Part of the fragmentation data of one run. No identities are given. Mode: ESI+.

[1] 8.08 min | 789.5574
```
(116.970 57)
(184.073 91)
(195.036 999)
(648.597 55)
(789.553 365)
```

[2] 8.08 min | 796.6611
```
(195.035 21)
(196.099 18)
(282.279 49)
(362.278 25)
(434.334 41)
(601.570 72)
(602.568 457)
(616.610 110)
(618.635 106)
(634.624 49)
(655.558 46)
(656.593 33)
(796.651 999)
```

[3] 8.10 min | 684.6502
```
(147.067 30)
(149.047 35)
(207.031 49)
(221.084 96)
(225.043 38)
(264.263 27)
(266.993 50)
(281.051 43)
(282.280 83)
(285.012 54)
(295.103 27)
(300.286 24)
(324.983 23)
(341.017 256)
(355.070 239)
(359.029 84)
(400.983 67)
(429.088 506)
(630.602 28)
(648.609 84)
(648.630 55)
(651.147 30)
(666.639 460)
(681.982 20)
(684.646 999)
```

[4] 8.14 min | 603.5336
```
(121.100 6)
(251.255 17)
(262.253 121)
(263.235 6)
(263.255 113)
(265.255 11)
(280.268 28)
(287.244 14)
(543.305 8)
(573.567 14)
(573.588 8)
(585.581 21)
(603.534 999)
```

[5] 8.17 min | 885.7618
```
(184.072 171)
(825.665 121)
(827.696 999)
(827.725 81)
(855.661 123)
```

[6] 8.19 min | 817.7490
```
(184.074 999)
(185.077 430)
(186.079 167)
(799.689 107)
(815.081 54)
```

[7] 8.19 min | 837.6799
```
(654.613 125)
(778.604 238)
(837.676 999)
```

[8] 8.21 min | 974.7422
```
(264.266 150)
(614.624 120)
(632.631 846)
(650.644 188)
(914.663 999)
(956.729 925)
(974.739 806)
```

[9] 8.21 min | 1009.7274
```
(184.074 124)
(815.696 999)
(1009.724 194)
```

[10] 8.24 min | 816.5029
```
(184.074 999)
(185.077 93)
```

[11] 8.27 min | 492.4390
```
(107.049 354)
(121.066 70)
(149.059 637)
(163.111 139)
(167.071 298)
(251.045 60)
(307.112 43)
(363.173 123)
(419.238 107)
(419.350 999)
(475.292 163)
(475.412 511)
(492.435 546)
```

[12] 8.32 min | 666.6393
```
(59.062 23)
(264.268 44)
(282.280 49)
(290.258 24)
(300.290 38)
(318.299 24)
(341.304 35)
(342.307 82)
(343.312 43)
(363.290 44)
(364.293 63)
(365.291 45)
(551.498 18)
(630.623 44)
(631.551 221)
(648.624 387)
(649.568 111)
(666.631 999)
```

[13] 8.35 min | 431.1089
```
(116.968 168)
(152.993 53)
(195.038 799)
(237.084 999)
```

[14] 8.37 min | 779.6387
```
(59.063 75)
(183.072 83)
(221.049 27)
(237.041 54)
(371.071 47)
(474.332 134)
(479.371 112)
(480.392 40)
(491.324 14)
(492.354 195)
(506.389 28)
(604.518 90)
(616.574 61)
(629.531 139)
(630.548 62)
(719.378 66)
(721.592 165)
(721.622 49)
(744.618 338)
(744.668 17)
(762.628 135)
(779.645 999)
```

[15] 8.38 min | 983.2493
```
(223.061 11)
(266.998 14)
(281.050 14)
(299.055 13)
(341.019 37)
(342.010 14)
(342.027 9)
(355.068 95)
(356.068 65)
(371.098 111)
(371.119 15)
(372.086 23)
(372.104 50)
(429.095 45)
(430.089 21)
(445.108 48)
(445.128 27)
(446.111 124)
(520.122 12)
(834.664 61)
(836.645 22)
(839.719 12)
(840.673 37)
(923.154 31)
(923.597 13)
(953.090 62)
(953.235 16)
(983.262 999)
```

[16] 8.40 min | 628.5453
```
(100.112 55)
(183.176 19)
(211.213 41)
(239.242 72)
(281.248 24)
(327.251 55)
(355.284 461)
(383.317 338)
(411.347 48)
(467.402 20)
(495.432 68)
(523.471 386)
(551.487 22)
(551.510 44)
(593.544 80)
(593.561 34)
(628.542 999)
```

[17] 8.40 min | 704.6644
```
(59.064 114)
(184.071 95)
(260.229 20)
(329.241 8)
(407.311 26)
(619.547 52)
(628.621 32)
(642.505 21)
(669.597 65)
(687.579 17)
(687.619 111)
(704.661 999)
```

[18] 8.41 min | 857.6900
```
(59.062 33)
(195.036 92)
(392.270 48)
(656.597 49)
(656.640 61)
(663.581 99)
(762.504 53)
(780.593 40)
(792.555 176)
(839.697 257)
(840.764 70)
(857.678 999)
```

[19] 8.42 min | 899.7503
```
(184.075 48)
(253.090 45)
(705.538 47)
(705.649 129)
(714.648 43)
(758.585 81)
(758.607 61)
(780.622 169)
(839.657 64)
(839.699 999)
(841.632 64)
(841.699 549)
(841.729 49)
(856.557 86)
```

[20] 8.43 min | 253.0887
```
(59.063 372)
(116.969 773)
(134.979 52)
(195.037 999)
(253.090 97)
```

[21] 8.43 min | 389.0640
```
(116.968 319)
(134.979 54)
(195.036 999)
(371.051 164)
(389.064 65)
```

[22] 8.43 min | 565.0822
```
(195.036 322)
(268.952 45)
(310.995 66)
(329.006 164)
(371.054 999)
(565.077 110)
```

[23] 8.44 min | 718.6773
```
(59.063 144)
(184.071 28)
(313.268 56)
(341.318 77)
(577.497 100)
(577.518 113)
(603.528 323)
(603.544 180)
(636.521 79)
(718.671 999)
```

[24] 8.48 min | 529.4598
```
(57.073 25)
(147.043 146)
(165.055 187)
(203.107 76)
(221.117 238)
(259.168 237)
(277.179 83)
(335.119 39)
(335.127 17)
(473.389 20)
(473.405 52)
(473.428 41)
(529.458 999)
```

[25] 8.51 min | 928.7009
```
(59.063 144)
(184.075 198)
(651.533 122)
(734.552 97)
(764.561 148)
(824.551 68)
(824.575 68)
(866.609 70)
(870.692 999)
(870.754 105)
```

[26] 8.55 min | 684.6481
```
(59.064 19)
(264.267 50)
(282.281 82)
(300.285 31)
(316.280 31)
(429.085 28)
(602.577 20)
(630.614 21)
(648.626 127)
(666.633 384)
(682.394 17)
(684.647 999)
```

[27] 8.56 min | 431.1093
```
(116.970 259)
(134.977 48)
(195.035 709)
(237.084 999)
```

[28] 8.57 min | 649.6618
```
(262.253 136)
(263.256 101)
(264.269 165)
(265.272 109)
(613.609 107)
(631.621 999)
```

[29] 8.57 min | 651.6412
```
(262.250 68)
(263.255 105)
(263.274 56)
(264.260 158)
(265.273 170)
(266.278 56)
(615.621 79)
(631.627 62)
(632.627 101)
(633.625 999)
```

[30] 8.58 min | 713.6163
```
(59.064 145)
(440.333 17)
(672.616 90)
(695.541 29)
(695.557 7)
(696.628 55)
(713.622 999)
```

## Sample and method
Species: Mus musculus
Sample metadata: genotype: db/db diabetic; method: positive ion mode; health: diabetic; material: Kidney
Data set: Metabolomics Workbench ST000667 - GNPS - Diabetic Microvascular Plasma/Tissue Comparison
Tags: Metabolomics Workbench, ST000667, MS analysis
Repository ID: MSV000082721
